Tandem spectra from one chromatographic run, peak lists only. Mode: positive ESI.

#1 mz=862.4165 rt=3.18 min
110.0854 157
241.0862 163
328.1813 216
329.1407 174
415.2128 240
416.1721 264
473.2414 177
531.2075 260
532.2166 179
535.2372 174
545.2211 170
588.2650 161
613.2742 157
631.2756 170
638.3260 196
644.2880 290
650.2776 153
715.3644 174
725.3389 201
743.3562 630
744.3679 185
862.4218 999

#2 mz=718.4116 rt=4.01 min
167.0835 268
185.0968 226
197.1246 205
215.1415 179
227.1783 204
247.1453 380
270.1809 325
272.1585 443
280.1642 660
298.1781 529
299.1719 662
396.2362 205
397.2458 438
398.2120 219
413.2267 318
419.2210 226
472.2780 999
473.2743 367
499.3067 185
526.3002 436
527.2991 255
643.3763 202

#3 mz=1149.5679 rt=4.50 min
127.0404 238
149.1361 120
169.8229 116
173.0451 123
187.0605 262
205.0715 999
283.0792 174
301.0833 189
327.2723 122
337.1146 139
403.3264 159
421.3430 373
422.3433 139
439.3575 476
440.3694 190
457.3648 345
458.3711 116
513.1529 201
554.2418 125
597.3871 137
615.3948 167
633.3933 141

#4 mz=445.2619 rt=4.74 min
86.0978 525
102.0654 540
134.0249 466
159.0910 474
178.1578 555
185.1691 459
196.0580 481
197.9581 488
213.1624 821
221.0124 481
227.1755 555
261.1232 799
299.0666 488
302.1502 999
318.1096 481
361.2383 474
362.2067 599
365.2048 466
386.2644 511
390.2361 681
407.1278 474
425.3166 607

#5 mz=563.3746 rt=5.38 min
84.0427 118
86.0971 118
99.0714 120
133.0695 114
143.1148 125
155.1134 161
166.1646 114
173.0845 116
175.0620 122
230.0577 114
251.1684 108
253.0274 156
308.1939 108
346.6690 129
351.1023 125
355.1553 118
388.2405 112
405.4175 112
426.3993 110
431.2072 112
484.9969 150
563.3751 999

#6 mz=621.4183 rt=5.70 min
84.0590 133
95.0917 109
123.1160 111
147.1184 94
158.9644 128
199.1768 106
202.1108 113
218.1993 92
264.1378 94
269.2278 114
305.0227 102
323.2143 96
407.3207 102
444.0018 96
461.5464 102
490.9861 96
512.1044 108
539.4277 102
585.2469 102
605.4966 92
619.0872 101
621.4191 999

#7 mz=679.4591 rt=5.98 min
86.0959 142
110.0770 106
115.0391 151
132.0943 120
137.0752 105
155.0834 114
171.1180 121
206.7747 106
217.0350 121
256.9026 120
271.1489 149
283.1645 106
337.2400 123
412.1529 105
471.2654 112
480.0183 110
553.1892 120
560.2951 114
602.9943 121
605.1978 105
611.2867 146
679.4603 999

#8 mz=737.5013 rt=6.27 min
97.9920 74
133.0877 82
184.0753 122
186.0791 66
202.0909 69
229.1207 69
240.1364 80
246.0779 82
280.2385 80
329.2279 91
339.2069 70
419.2619 84
437.1964 169
438.2650 71
447.2075 82
453.2264 77
482.2596 87
516.2895 72
526.1351 75
591.4230 75
703.4495 67
737.5025 999

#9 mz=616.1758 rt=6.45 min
105.1102 31
149.1312 33
173.0529 35
203.1832 31
234.0425 30
280.9911 29
285.2961 32
337.1066 34
377.2848 30
440.2316 30
457.2339 54
504.0793 31
504.7311 40
508.1085 32
515.2626 34
557.0494 32
557.1624 434
558.1668 129
559.1688 66
600.3128 32
614.1785 52
616.1766 999

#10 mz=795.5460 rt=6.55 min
103.0096 94
104.1161 101
117.0887 108
135.0027 123
140.0706 90
168.0662 128
173.1212 99
177.0984 108
182.0825 94
306.2741 108
418.2252 94
437.1976 101
473.2027 128
495.2375 92
500.2722 161
559.6281 103
566.3275 164
616.1877 179
621.1201 96
676.9119 107
791.5776 108
795.5430 999

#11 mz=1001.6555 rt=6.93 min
104.1099 83
120.0822 71
184.0736 336
185.0745 68
339.2889 73
374.6638 82
462.2971 119
475.2180 74
480.3090 451
481.2995 83
495.1086 68
496.3392 103
502.2916 86
516.4725 72
518.3216 244
519.3244 257
522.3561 999
523.3591 333
524.2720 186
525.2715 102
525.3398 74
544.3427 140

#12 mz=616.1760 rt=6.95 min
87.0466 121
89.0593 155
109.0928 177
131.0273 155
239.1519 134
265.2730 119
290.1381 188
317.2844 125
329.2138 121
339.2841 132
339.3207 139
430.0355 123
450.8558 121
485.2681 125
557.1616 730
557.2118 168
557.2602 121
558.1656 125
564.9827 121
566.7938 148
614.1936 139
616.1755 999

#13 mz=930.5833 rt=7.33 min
104.1078 136
147.1158 107
275.7804 160
285.9576 107
318.1129 132
337.2680 130
338.2672 103
341.3026 999
342.3046 372
449.2567 105
451.2899 103
465.2301 119
466.3284 105
471.2521 107
482.3188 372
483.3353 154
497.1271 121
537.3975 113
543.4141 121
604.2100 125
637.2610 105
790.4465 130

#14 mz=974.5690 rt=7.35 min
89.0423 116
106.0506 120
120.0864 131
184.0743 511
184.1074 109
186.0139 114
214.0464 210
341.3036 999
342.3082 288
354.2976 168
421.2672 269
461.2621 109
508.3044 618
508.3663 188
509.3013 229
524.3658 271
525.3675 177
526.3151 758
526.3605 188
527.3158 273
546.3442 123
546.3837 112

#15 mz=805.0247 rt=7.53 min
95.0179 111
104.1084 421
105.1101 125
184.0697 101
204.0794 97
205.0973 95
389.1960 83
421.2135 93
482.3204 113
487.2806 253
487.3496 113
488.2753 93
524.4040 79
526.3695 89
538.3841 208
546.3497 999
546.4315 101
547.3540 370
548.3604 97
548.7469 127
619.5464 81
701.3733 95

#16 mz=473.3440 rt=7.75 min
69.9432 115
82.9473 82
109.0991 76
121.0339 76
123.0498 87
136.0834 84
137.0660 92
179.1065 102
212.9807 74
217.1348 100
236.1640 76
240.0195 76
250.1014 92
265.0949 77
289.1536 76
333.0335 73
363.1415 81
393.7668 96
431.3720 80
445.2371 73
471.5765 73
473.3433 999

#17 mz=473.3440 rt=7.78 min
136.9332 90
169.0259 99
176.9922 143
195.0656 152
204.0340 88
210.1063 122
225.0258 118
226.8844 108
239.1177 118
251.0491 136
252.0508 129
295.1808 111
303.1125 90
320.1051 102
341.2270 102
343.2459 88
363.1448 113
397.2491 88
414.2661 138
415.2903 118
433.2438 97
473.3440 999

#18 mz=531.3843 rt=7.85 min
86.0960 137
115.0220 178
118.0974 203
162.0873 142
164.0775 175
176.0231 145
196.1027 137
214.1310 137
236.0966 148
245.2305 178
293.1763 134
305.0539 140
313.1901 159
319.0322 131
393.3351 153
407.2644 150
408.1795 186
419.1887 150
428.3015 134
437.2461 131
471.2181 161
531.3881 999

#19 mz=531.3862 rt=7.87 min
89.0630 92
95.0916 79
117.0949 81
129.0076 74
149.1384 78
164.9341 98
170.9958 72
181.0188 72
195.0046 81
203.1803 101
204.1078 84
247.0579 69
278.1492 88
303.1403 71
342.2560 69
343.2239 72
343.3086 71
365.1858 78
387.2456 95
437.9653 77
471.2826 77
531.3867 999

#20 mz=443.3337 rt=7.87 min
100.9918 135
121.0622 110
142.9505 102
144.0626 119
147.0845 145
154.9745 111
157.0104 143
169.0234 100
173.0241 145
175.1143 141
183.0410 131
189.1668 123
190.1003 150
207.0607 127
233.1552 111
252.1550 100
256.1003 102
289.2480 131
314.2920 111
332.7431 111
357.1318 102
443.3315 999

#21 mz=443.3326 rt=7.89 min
115.0562 87
136.0763 83
139.0419 87
145.1216 86
159.0796 81
166.0491 83
167.0676 83
173.1288 79
183.0438 92
190.9262 81
226.1482 94
227.1392 129
243.2112 97
296.3297 110
304.2593 86
313.2745 86
315.2832 89
337.2986 100
353.2619 81
369.2581 94
441.2957 81
443.3307 999

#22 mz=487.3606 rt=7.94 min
119.0823 110
149.0900 122
158.0758 141
177.0082 114
223.1038 114
247.0986 114
267.1995 102
269.3223 114
299.1045 122
299.2627 112
306.1624 141
313.2780 137
345.2526 118
346.2802 120
357.1958 106
360.2530 108
363.2777 104
367.1945 108
388.1891 141
393.3210 112
443.2648 108
487.3579 999

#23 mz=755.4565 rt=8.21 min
85.1047 159
115.9513 110
121.9520 117
183.8759 121
184.0750 999
189.0768 151
308.2286 110
331.2764 136
333.0952 144
347.2464 112
347.2835 127
401.2679 153
402.1458 148
424.2344 115
429.2484 121
431.2485 136
453.2306 708
454.2379 293
461.1920 136
500.3108 112
551.2744 110
617.5773 148

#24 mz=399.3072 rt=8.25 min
82.0770 94
95.0878 87
101.0658 116
107.0861 104
133.0671 102
142.1342 101
144.1104 107
146.9617 97
156.9980 97
162.1379 94
163.1443 91
185.8949 87
189.0056 99
215.0862 126
238.0647 119
281.1811 92
296.2852 146
301.2847 87
343.2130 111
347.3463 97
361.2989 92
399.3068 999

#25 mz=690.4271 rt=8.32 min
158.9642 90
169.0234 85
173.0973 106
195.0767 103
201.2411 89
255.2929 89
296.8808 110
302.9395 103
309.1364 112
311.2519 79
317.0079 93
361.2647 92
399.2309 123
403.2784 79
453.2449 87
488.9485 85
507.4632 79
544.3323 81
561.3354 89
562.6597 82
629.5817 85
690.4274 999

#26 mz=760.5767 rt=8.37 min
61.9671 89
85.0974 90
104.1161 89
161.1019 78
184.0740 999
232.1064 78
286.9910 82
349.1940 86
369.2029 206
370.2088 132
378.3357 117
391.1871 316
407.3088 76
413.2638 184
417.0591 77
431.2501 409
433.2587 114
483.3083 77
491.2859 77
719.1801 85
758.5587 125
760.5790 91

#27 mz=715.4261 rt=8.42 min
110.0750 135
127.0397 140
184.0721 257
193.0361 133
243.0192 133
277.1922 135
302.2033 151
309.1367 142
313.1480 126
364.2447 135
365.3267 154
369.2073 999
369.2997 211
370.2113 435
370.2406 167
372.0022 142
377.2734 135
391.1899 548
403.2827 128
423.0561 149
470.1876 133
613.4172 128

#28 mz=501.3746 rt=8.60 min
139.0795 69
142.9483 59
145.1001 65
163.1140 76
169.0894 56
185.0746 59
195.0631 121
196.0610 68
201.0102 61
211.0993 80
219.1722 56
221.0510 64
233.0128 62
241.0647 48
242.9077 61
247.1113 59
362.1460 65
400.2347 50
457.2688 62
471.0760 58
495.8921 51
501.3734 999

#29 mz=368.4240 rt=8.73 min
93.0690 99
95.0896 125
97.1025 156
123.0761 101
128.8518 113
130.0732 115
135.1202 111
138.1665 113
161.0133 99
206.9776 91
221.1334 89
243.1459 89
257.9676 113
268.2693 131
272.2398 127
311.3034 107
324.3249 362
324.3584 190
325.3284 121
365.2197 91
366.7599 109
368.4221 999

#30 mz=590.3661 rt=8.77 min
104.1085 226
117.0908 153
162.0495 168
184.0743 454
203.1353 134
205.0863 220
221.1133 131
223.0935 271
234.1447 280
238.8570 138
241.1142 146
262.1431 222
280.1623 224
339.1781 138
392.2184 142
497.2762 146
530.3530 202
530.9070 134
532.3691 136
572.4351 149
588.1653 149
590.3680 999

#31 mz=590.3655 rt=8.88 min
184.0718 180
198.1177 101
216.1049 93
220.1652 93
232.1336 110
234.1475 139
235.1569 93
244.1351 159
262.1434 173
280.1558 193
336.2075 93
358.2005 109
418.2186 181
470.3140 158
470.3441 93
478.2571 97
530.3445 290
531.3405 129
533.3478 122
588.3393 140
588.4221 93
590.3651 999

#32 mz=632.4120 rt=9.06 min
173.0555 75
252.0888 65
277.1703 61
291.1460 69
307.1788 61
317.2062 66
349.1442 77
375.2064 62
377.2444 157
377.9066 60
414.2987 62
425.1927 71
440.7863 69
460.2670 114
520.2850 107
543.3373 65
572.3895 146
595.6315 68
629.4622 59
630.4321 121
630.5069 131
632.4122 999

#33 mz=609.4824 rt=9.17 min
88.0436 64
119.1258 57
135.1149 56
137.0498 60
170.9779 106
173.0203 76
184.0815 111
197.0784 74
242.0977 73
273.1299 74
327.2276 999
327.2746 88
328.2282 286
329.2340 143
329.2897 66
423.3837 71
425.3889 64
437.2425 58
529.4147 57
548.3519 71
606.4348 63
607.3605 83

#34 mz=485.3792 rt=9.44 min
109.0991 92
120.0889 126
149.0003 136
162.9414 113
165.1641 111
184.8895 111
185.1098 98
211.1513 102
265.0562 136
302.8153 107
318.2482 102
326.0151 92
329.1705 107
341.2972 245
355.8036 111
371.9448 132
395.2594 130
439.3064 109
443.2519 102
460.3753 100
481.5793 153
485.3803 999

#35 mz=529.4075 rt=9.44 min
58.8954 115
85.0094 129
86.1126 158
95.0898 160
124.1194 144
135.1112 129
146.9377 110
183.0708 110
185.0811 999
197.0895 187
211.0560 151
246.0219 142
285.8169 171
311.1743 129
341.3266 126
343.1727 122
387.2930 110
420.2560 187
485.3262 122
527.3081 205
527.3948 124
529.4056 800

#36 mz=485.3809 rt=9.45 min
146.9160 129
160.0993 108
171.0844 104
219.8823 112
225.2260 98
233.0827 102
243.2281 194
243.2580 143
256.2756 98
259.2021 114
259.8137 108
274.0736 147
306.2567 96
341.3097 147
344.7840 133
398.7132 100
411.3306 133
427.3192 120
445.4064 116
458.4046 143
483.3391 118
485.3799 999

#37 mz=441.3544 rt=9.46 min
87.0430 105
104.0796 113
112.8790 120
137.0591 113
140.0729 93
141.0533 93
174.9331 135
190.2458 88
191.1050 79
199.0787 91
210.1877 113
249.1875 100
273.2548 93
279.7033 84
294.0588 78
310.3053 83
314.1903 83
357.1323 93
399.2294 89
423.1299 123
439.6899 84
441.3551 999

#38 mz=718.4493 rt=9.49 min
81.0680 157
104.1160 166
115.0775 190
117.0947 155
126.0736 176
146.1146 183
184.0738 854
185.0701 219
198.9383 197
248.1590 166
306.2807 369
317.1460 171
343.2608 157
383.2217 174
481.2910 164
547.3000 205
577.5140 407
658.4299 466
659.4287 159
716.4313 316
716.4952 219
718.4459 999

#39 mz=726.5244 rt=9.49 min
65.0736 190
117.0934 507
176.1339 187
186.1268 199
233.1757 332
244.1638 193
273.1822 178
293.2409 223
299.7339 217
336.1422 184
339.2855 299
341.3004 187
349.2643 181
361.2744 531
583.5167 317
607.4446 181
665.4564 217
685.4385 999
686.4298 184
723.4438 208
724.4335 208
724.5471 278

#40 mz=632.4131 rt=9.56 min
87.0486 126
151.0407 139
174.1348 127
179.1129 159
216.1401 169
218.1144 141
219.1372 135
266.1374 270
279.0754 137
290.1392 225
293.1740 489
308.1480 290
309.1905 152
381.3581 129
399.2334 131
510.5676 124
520.2827 234
572.3872 439
572.4416 120
573.3877 135
630.3940 264
632.4139 999

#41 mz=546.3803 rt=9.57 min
91.0589 117
121.0668 117
139.0763 138
183.0667 197
185.0808 295
306.9215 110
311.0692 131
311.1499 140
311.2235 121
314.1762 145
333.2007 117
341.2791 124
378.2202 135
387.9116 129
432.2379 556
434.2536 223
437.2188 143
491.3082 147
543.4197 468
544.3603 110
544.4302 264
546.3788 999

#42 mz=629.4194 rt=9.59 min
49.9799 458
204.1620 496
223.0635 511
249.2219 442
259.1411 595
277.2121 480
285.0176 633
297.0798 633
308.1505 999
312.2201 602
364.2161 640
371.1011 915
371.2320 480
385.1546 488
456.3426 450
457.2845 503
463.3077 473
483.3847 519
568.4249 991
570.3771 496
626.9118 488
627.4200 519

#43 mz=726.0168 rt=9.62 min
72.9455 118
101.0977 139
117.0919 248
161.1371 122
175.1296 305
186.1239 359
214.1629 139
215.1448 185
233.1752 130
359.2010 128
359.2537 252
360.2506 143
362.3272 149
364.2666 214
389.2589 118
418.2937 120
439.3685 133
585.5320 172
663.4724 137
685.4362 999
686.4330 429
722.2265 118

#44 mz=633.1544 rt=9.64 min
87.0430 208
108.0406 199
117.9592 199
145.0953 238
146.0931 251
179.1000 218
185.0827 222
204.1933 258
216.1371 218
223.0621 328
224.0640 199
237.1487 195
281.1679 225
293.1708 298
343.2021 205
357.0616 414
359.2088 218
373.0974 371
629.5026 202
630.3934 268
631.4047 311
633.1484 999

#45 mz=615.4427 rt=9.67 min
87.0467 129
172.8936 129
177.1123 115
183.1004 135
195.0270 155
200.1262 111
215.1767 107
237.0905 131
262.9922 123
263.0438 137
276.1276 117
287.0145 123
303.1579 129
311.0515 117
315.2834 129
357.1510 109
358.2112 119
418.2778 113
471.1666 119
597.3410 135
606.1769 117
615.4451 999

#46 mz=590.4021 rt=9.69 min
90.9204 143
95.0878 162
109.0990 141
125.0979 157
132.1035 176
171.1389 143
177.0897 247
178.0934 165
179.1836 146
232.8732 153
245.2260 153
259.1667 157
309.2059 195
309.3272 228
311.2863 181
392.2338 160
421.3487 150
422.2223 148
517.2816 162
587.5444 233
588.4028 146
590.4026 999

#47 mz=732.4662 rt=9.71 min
125.1335 110
166.1030 117
184.0741 999
185.0760 120
233.1736 123
261.1642 111
306.1739 282
307.1709 208
321.2589 116
324.1778 135
339.2868 208
352.2690 113
589.5466 120
591.5654 129
621.3396 113
670.4341 113
672.4424 136
673.4370 160
675.4224 120
687.4265 136
730.4500 179
732.4620 971

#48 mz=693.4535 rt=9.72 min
87.0466 64
97.1006 57
125.1001 60
171.1102 92
171.1570 71
172.1232 62
211.0931 88
213.1024 64
227.1271 114
282.2872 65
309.1629 65
363.8992 60
437.2199 107
438.2284 65
487.0252 57
505.3467 145
506.3484 118
690.4747 75
690.5447 57
691.4581 106
691.5076 85
693.4539 999

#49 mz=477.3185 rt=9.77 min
95.0878 77
120.9749 87
125.0602 71
153.0559 187
154.0562 75
164.1005 81
184.0673 90
190.1635 81
191.0252 88
216.1955 87
225.1812 72
236.1272 102
253.0598 75
254.1447 78
296.9085 72
306.1696 78
311.2996 109
347.1761 113
365.1951 299
365.2432 77
417.2905 86
477.3143 999

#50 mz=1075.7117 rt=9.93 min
203.1265 20
236.0538 23
244.1608 28
365.1745 24
409.3008 21
413.2641 480
413.4333 22
414.2695 143
414.3271 23
415.2645 45
416.3405 21
491.1621 21
685.4352 999
685.5270 49
685.7941 22
686.4364 347
687.4468 100
688.4487 35
1075.7185 24

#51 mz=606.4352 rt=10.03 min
189.1298 175
190.1217 179
207.1010 209
217.1249 316
217.1514 185
235.1334 312
258.1500 678
259.1529 194
276.1614 999
278.1546 164
294.1632 153
304.1569 241
322.1687 758
336.1839 504
364.1732 198
381.2028 151
382.1860 246
434.2867 697
494.3077 170
603.3973 263
604.3967 263
606.4315 570

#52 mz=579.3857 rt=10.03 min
117.1145 129
184.8868 121
211.0979 129
227.1334 119
249.1091 141
282.2791 119
308.1416 123
325.0935 119
326.2414 119
391.4353 117
402.7921 121
435.4279 121
465.2500 135
467.2554 412
469.2582 127
513.2480 121
523.3152 145
539.2757 155
577.2391 143
577.3671 226
577.4417 169
579.3837 999

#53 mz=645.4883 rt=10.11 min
90.9809 61
97.0769 58
97.1024 49
158.9664 55
176.9972 50
193.1212 51
223.1006 56
235.1323 100
236.1358 55
248.1679 52
250.0441 75
285.2685 50
315.1837 59
326.2942 59
365.0104 59
411.9625 57
541.3024 56
582.4355 54
587.3848 81
625.4475 51
642.6055 61
645.4852 999

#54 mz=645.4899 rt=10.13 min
99.0773 109
99.1208 85
133.0885 116
207.1209 84
227.2351 82
235.1310 87
264.1281 116
282.1554 100
282.8269 92
293.1696 92
323.1786 87
343.1579 87
369.3079 84
410.3029 92
412.9325 92
461.3542 90
481.2663 87
481.3203 84
489.2830 90
642.4359 93
643.4289 174
645.4899 999

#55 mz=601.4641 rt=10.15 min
91.0551 52
154.8288 58
176.1077 41
205.0464 44
211.0964 48
214.9872 41
247.1645 45
248.1280 47
249.1843 48
260.1758 50
293.1799 62
321.1450 41
350.2423 45
369.1859 46
395.3187 43
405.1613 43
421.2654 57
440.8995 41
469.0031 41
566.7418 42
597.2828 47
601.4645 999

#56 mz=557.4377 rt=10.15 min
135.1228 35
153.1243 34
236.9131 35
245.0813 36
261.0359 43
284.8264 33
285.1452 35
293.1935 36
301.1883 38
307.2698 36
313.1059 37
354.1370 34
395.4531 35
420.3987 36
459.5544 34
472.3972 40
517.3452 36
540.8879 36
554.3406 42
555.3711 57
555.4343 35
557.4363 999

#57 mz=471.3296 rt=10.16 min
109.0991 149
142.9364 151
157.0828 109
163.9096 127
177.0719 95
184.8850 104
200.8637 138
206.1980 98
215.0834 104
258.0192 109
285.1855 104
293.0948 104
294.0587 102
311.1217 120
333.0989 135
355.2789 107
427.4342 129
437.2922 111
466.9562 118
469.3835 999
469.4675 109
471.3311 881

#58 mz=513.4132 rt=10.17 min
80.9482 19
97.1008 18
161.1172 17
174.2215 18
184.8559 15
208.9332 16
210.1561 18
264.2706 16
265.2798 18
274.2350 21
275.2367 16
318.7984 23
325.1295 19
363.2404 19
381.7930 17
400.2391 19
423.4083 18
426.7973 18
468.4483 18
469.3250 22
511.3982 20
513.4119 999

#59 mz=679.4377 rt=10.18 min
221.0822 220
237.0756 163
237.1046 211
238.8939 113
239.0912 579
239.1859 119
240.0952 154
257.1012 218
308.2185 128
495.2640 603
496.2567 166
540.2321 162
551.3288 677
552.3299 266
607.3871 580
608.3958 287
617.3914 133
619.4119 124
663.4546 393
664.4578 235
677.4202 348
679.4419 999

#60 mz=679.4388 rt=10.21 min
99.0893 127
186.1608 113
193.0825 209
209.0768 113
221.0789 175
221.1133 115
237.0796 135
239.1003 150
292.2789 113
295.1542 200
439.2017 133
443.3241 111
495.2635 157
551.3268 383
607.3901 320
608.3954 176
619.4089 152
663.4569 373
664.4402 195
677.4050 289
677.4450 421
679.4379 999

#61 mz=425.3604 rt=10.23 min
98.0748 12
123.0831 19
141.8336 14
191.0337 13
223.1755 14
232.2551 14
242.2856 15
293.1360 15
331.3818 15
341.3748 13
349.2836 13
349.7630 14
354.2147 23
361.3676 13
367.2066 13
377.4284 19
381.2536 13
400.6927 12
407.4778 13
418.2783 14
423.1466 12
425.3602 999

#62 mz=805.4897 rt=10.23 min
86.0998 112
163.1167 182
177.1408 113
184.0747 289
255.2299 106
267.1216 132
415.1756 811
416.1809 116
471.2350 898
472.2402 279
473.2652 102
527.2984 999
528.3057 458
563.2270 291
581.2425 115
582.2437 99
619.2885 205
620.2912 214
675.3500 262
676.3572 99
731.4554 115
787.4690 104

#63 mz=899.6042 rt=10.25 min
147.1163 151
177.1250 201
200.1181 143
219.1728 573
221.1194 149
229.1484 239
231.0964 149
242.2889 168
293.1055 176
305.9823 162
335.2580 160
429.3481 165
446.2339 149
567.4196 149
666.2337 160
679.4492 168
681.4301 237
735.4086 154
757.5822 215
792.5855 151
853.5862 154
899.6052 999

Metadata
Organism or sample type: Mus musculus
Instrument: maXis
Run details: sex: female; extract: methanol-water (1:1); genotype: germ free; method: extraction methanol-water (1:1); C18 positive ESI; health: healthy
Dataset: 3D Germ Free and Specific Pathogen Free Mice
